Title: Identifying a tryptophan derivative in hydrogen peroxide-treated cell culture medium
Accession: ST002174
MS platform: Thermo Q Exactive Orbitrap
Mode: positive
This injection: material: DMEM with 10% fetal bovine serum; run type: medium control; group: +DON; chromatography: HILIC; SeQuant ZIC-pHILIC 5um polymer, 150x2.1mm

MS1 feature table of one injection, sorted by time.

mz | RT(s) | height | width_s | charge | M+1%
166.0494 | 283 | 3.7e4 | 31 | - | -
107.0706 | 284 | 4.4e4 | 19 | - | -
288.1906 | 284 | 4.4e4 | 32 | - | -
244.1534 | 284 | 3.0e4 | 64 | - | -
149.0819 | 286 | 3.8e4 | 31 | - | -
167.1323 | 287 | 9.6e4 | 13 | - | -
172.0963 | 287 | 7.5e4 | 44 | - | -
263.0951 | 288 | 3.3e5 | 26 | 1 | 12
280.2737 | 288 | 2.1e5 | 43 | - | -
120.0658 | 288 | 7.4e4 | 17 | - | -
112.0760 | 288 | 4.9e4 | 39 | - | -
166.1086 | 288 | 3.7e4 | 19 | - | -
123.0311 | 290 | 2.2e5 | 5 | - | -
203.1385 | 291 | 1.8e5 | 45 | - | -
239.1381 | 291 | 1.6e5 | 276 | - | -
171.1203 | 291 | 6.9e4 | 45 | - | -
124.1120 | 291 | 6.3e4 | 25 | - | -
176.0372 | 291 | 4.4e4 | 52 | - | -
107.0858 | 291 | 3.5e4 | 53 | - | -
138.0548 | 292 | 1.1e5 | 20 | - | -
123.0807 | 292 | 8.6e4 | 8 | - | -
157.1332 | 294 | 5.0e4 | 27 | - | -
148.0424 | 295 | 4.0e5 | 22 | - | -
210.1093 | 295 | 8.4e4 | 41 | - | -
142.1225 | 296 | 1.4e5 | 27 | - | -
250.0926 | 296 | 3.3e4 | 22 | - | -
197.1027 | 298 | 5.0e4 | 25 | - | -
103.0329 | 298 | 3.1e4 | 11 | - | -
108.0560 | 299 | 3.2e4 | 37 | - | -
270.1537 | 300 | 1.3e5 | 52 | - | -
182.0300 | 303 | 3.4e4 | 30 | - | -
253.1272 | 304 | 9.6e4 | 52 | - | -
246.1691 | 304 | 9.5e4 | 40 | - | -
202.2311 | 305 | 6.0e4 | 12 | - | -
206.1170 | 305 | 3.0e4 | 28 | - | -
128.9535 | 307 | 3.9e5 | 123 | - | -
256.2988 | 307 | 4.1e4 | 61 | - | -
259.1279 | 307 | 3.2e4 | 21 | - | -
230.0597 | 308 | 3.1e5 | 26 | 1 | 6
202.1284 | 309 | 6.2e4 | 32 | - | -
202.2329 | 309 | 5.3e4 | 24 | - | -
196.0755 | 309 | 4.7e4 | 36 | - | -
226.0526 | 311 | 2.5e5 | 26 | 1 | 9
233.1488 | 311 | 7.7e4 | 42 | - | -
204.1224 | 311 | 3.7e4 | 43 | - | -
228.2678 | 311 | 3.5e4 | 38 | - | -
121.0398 | 312 | 3.7e5 | 26 | 1 | 4
102.0918 | 312 | 9.5e4 | 42 | - | -
216.1336 | 312 | 4.2e4 | 22 | - | -
87.0558 | 313 | 1.5e5 | 14 | - | -
210.0789 | 313 | 5.9e4 | 32 | - | -
124.0870 | 315 | 1.6e5 | 127 | - | -
120.0558 | 315 | 3.9e4 | 15 | - | -
156.0628 | 316 | 1.2e5 | 18 | - | -
170.0810 | 318 | 4.8e4 | 23 | - | -
170.0921 | 319 | 4.1e4 | 35 | - | -
135.0845 | 320 | 5.9e4 | 18 | - | -
150.0339 | 320 | 3.0e4 | 30 | - | -
179.1033 | 322 | 3.3e4 | 38 | - | -
151.0976 | 323 | 6.5e4 | 14 | - | -
90.0555 | 325 | 5.5e4 | 18 | - | -
176.0915 | 326 | 1.8e5 | 28 | 1 | 6
196.0634 | 326 | 1.7e5 | 25 | - | -
73.0767 | 326 | 1.5e5 | 6 | - | -
101.0714 | 326 | 1.2e5 | 75 | - | -
158.0809 | 326 | 7.2e4 | 41 | - | -
145.0970 | 326 | 4.6e4 | 19 | - | -
150.0548 | 327 | 3.8e5 | 17 | 1 | 4
183.1013 | 327 | 2.8e5 | 30 | 1 | 7
124.0394 | 327 | 1.8e5 | 26 | - | -
241.1038 | 327 | 1.4e5 | 34 | 1 | 11
229.1540 | 327 | 1.1e5 | 36 | 1 | 12
128.0707 | 329 | 1.4e5 | 25 | - | -
218.0451 | 329 | 3.7e4 | 28 | - | -
427.1572 | 330 | 4.4e4 | 25 | - | -
111.0444 | 330 | 3.1e4 | 22 | - | -
209.1016 | 333 | 2.9e5 | 32 | 1 | 6
211.9960 | 333 | 2.8e5 | 25 | - | -
226.1278 | 333 | 7.5e4 | 35 | - | -
203.1020 | 333 | 3.5e4 | 45 | - | -
189.1229 | 334 | 1.8e5 | 33 | - | -
269.1597 | 334 | 6.6e4 | 36 | - | -
251.9880 | 334 | 5.1e4 | 25 | - | -
379.0206 | 334 | 4.4e4 | 22 | - | -
206.0806 | 334 | 4.2e4 | 20 | - | -
401.0025 | 334 | 3.7e4 | 19 | - | -
75.0559 | 338 | 9.6e4 | 16 | - | -
156.1017 | 340 | 2.8e5 | 32 | 1 | 5
174.1122 | 340 | 2.5e5 | 32 | - | -
232.1537 | 340 | 2.4e5 | 27 | 1 | 12
128.1070 | 340 | 8.6e4 | 32 | - | -
236.0909 | 340 | 3.5e4 | 29 | - | -
139.0752 | 341 | 6.0e4 | 33 | - | -
227.9696 | 341 | 3.3e4 | 25 | - | -
219.1332 | 345 | 1.0e5 | 59 | - | -
215.1748 | 345 | 8.8e4 | 22 | - | -
100.0397 | 346 | 3.2e5 | 16 | - | -
117.0660 | 346 | 2.7e5 | 18 | - | -
164.0914 | 346 | 6.5e4 | 18 | - | -
89.0714 | 346 | 6.0e4 | 20 | - | -
176.0945 | 346 | 3.3e4 | 18 | - | -
282.1901 | 348 | 2.6e5 | 26 | 1 | 12
295.2563 | 348 | 1.1e5 | 40 | - | -
335.1049 | 348 | 3.6e4 | 34 | - | -
267.8633 | 348 | 3.5e4 | 23 | - | -
268.2371 | 349 | 1.0e5 | 35 | - | -
419.3142 | 349 | 6.1e4 | 40 | - | -
102.0554 | 349 | 5.5e4 | 55 | - | -
396.9149 | 349 | 3.8e4 | 95 | - | -
268.1840 | 351 | 2.2e5 | 10 | - | -
120.0657 | 351 | 6.4e4 | 20 | - | -
260.1596 | 351 | 5.0e4 | 40 | - | -
371.0801 | 352 | 4.7e4 | 19 | - | -
242.2218 | 352 | 3.3e4 | 43 | - | -
138.0041 | 353 | 1.8e5 | 6 | - | -
372.0765 | 353 | 1.8e5 | 20 | 1 | 11
133.9984 | 353 | 1.5e5 | 6 | - | -
89.0254 | 353 | 9.9e4 | 23 | - | -
253.2458 | 353 | 8.7e4 | 35 | - | -
91.0098 | 353 | 6.6e4 | 22 | - | -
307.1297 | 353 | 5.8e4 | 24 | - | -
210.0756 | 353 | 4.9e4 | 27 | - | -
140.0381 | 353 | 4.9e4 | 24 | - | -
88.0069 | 353 | 4.8e4 | 20 | - | -
227.2303 | 353 | 3.0e4 | 31 | - | -
479.1905 | 355 | 2.9e5 | 19 | - | -
73.0766 | 355 | 1.9e5 | 5 | - | -
245.1122 | 355 | 4.9e4 | 18 | - | -
307.1286 | 355 | 3.8e4 | 14 | - | -
444.4034 | 355 | 3.3e4 | 33 | - | -
203.9795 | 355 | 3.2e4 | 23 | - | -
268.1815 | 356 | 2.2e5 | 11 | 1 | 11
191.0478 | 356 | 1.3e5 | 25 | - | -
241.9785 | 356 | 5.9e4 | 20 | - | -
165.1130 | 356 | 3.0e4 | 28 | - | -
134.0552 | 357 | 1.6e5 | 22 | - | -
91.0413 | 357 | 6.2e4 | 18 | - | -
220.1759 | 357 | 6.1e4 | 11 | - | -
177.9905 | 357 | 5.4e4 | 23 | - | -
88.0370 | 357 | 4.9e4 | 24 | - | -
200.0910 | 357 | 3.2e4 | 31 | - | -
269.1002 | 359 | 3.0e5 | 22 | 1 | 5
268.0244 | 359 | 2.3e5 | 16 | 1 | 8
140.0816 | 359 | 1.7e5 | 5 | - | -
122.0714 | 359 | 1.5e5 | 5 | - | -
90.0179 | 359 | 1.2e5 | 25 | - | -
137.0821 | 359 | 8.3e4 | 5 | - | -
163.0973 | 359 | 6.2e4 | 7 | - | -
100.0220 | 359 | 6.1e4 | 24 | - | -
152.0815 | 359 | 5.8e4 | 12 | - | -
128.0818 | 359 | 5.0e4 | 14 | - | -
149.0819 | 359 | 5.0e4 | 18 | - | -
199.1686 | 359 | 3.6e4 | 217 | - | -
265.1765 | 359 | 3.3e4 | 35 | - | -
148.0866 | 359 | 3.3e4 | 18 | - | -
268.3410 | 359 | 3.2e4 | 19 | - | -
181.1079 | 359 | 3.1e4 | 24 | - | -
226.2270 | 360 | 2.4e5 | 31 | - | -
179.0602 | 360 | 1.9e5 | 23 | - | -
239.9802 | 360 | 1.7e5 | 21 | - | -
192.9849 | 360 | 1.2e5 | 18 | - | -
102.0286 | 360 | 8.4e4 | 24 | - | -
181.9974 | 360 | 6.5e4 | 23 | - | -
262.2271 | 360 | 6.0e4 | 33 | - | -
194.9831 | 360 | 5.3e4 | 18 | - | -
480.1941 | 360 | 4.9e4 | 20 | - | -
384.9302 | 360 | 4.2e4 | 21 | - | -
304.2472 | 360 | 4.1e4 | 35 | - | -
90.0288 | 360 | 3.7e4 | 21 | - | -
175.0532 | 361 | 1.4e5 | 20 | - | -
137.0370 | 361 | 1.2e5 | 24 | - | -
139.0333 | 361 | 1.0e5 | 22 | - | -
291.2341 | 361 | 6.1e4 | 34 | - | -
180.1013 | 361 | 3.7e4 | 25 | - | -
148.0424 | 361 | 3.2e4 | 25 | - | -
90.0224 | 363 | 5.7e4 | 24 | - | -
174.0756 | 363 | 4.3e4 | 27 | - | -
305.0287 | 363 | 4.2e4 | 13 | - | -
134.0545 | 364 | 1.3e5 | 20 | - | -
115.0868 | 364 | 4.2e4 | 28 | - | -
261.2238 | 365 | 4.0e5 | 31 | - | -
137.0307 | 365 | 3.9e5 | 24 | - | -
138.0050 | 365 | 2.0e5 | 13 | - | -
133.9992 | 365 | 1.6e5 | 16 | - | -
99.0557 | 365 | 1.6e5 | 29 | - | -
206.1049 | 365 | 1.0e5 | 27 | - | -
130.0863 | 365 | 9.1e4 | 24 | - | -
212.0395 | 365 | 8.4e4 | 13 | - | -
81.0453 | 365 | 7.9e4 | 22 | - | -
135.0263 | 365 | 7.7e4 | 22 | - | -
220.0592 | 365 | 7.2e4 | 13 | - | -
154.0966 | 365 | 7.0e4 | 26 | - | -
97.0401 | 365 | 6.0e4 | 18 | - | -
135.0877 | 365 | 5.6e4 | 55 | - | -
205.1078 | 365 | 5.0e4 | 28 | - | -
88.0073 | 365 | 4.9e4 | 12 | - | -
214.1542 | 366 | 5.7e4 | 18 | - | -
188.1024 | 366 | 4.5e4 | 20 | - | -
138.0629 | 368 | 2.0e5 | 18 | - | -
154.0951 | 368 | 1.1e5 | 18 | - | -
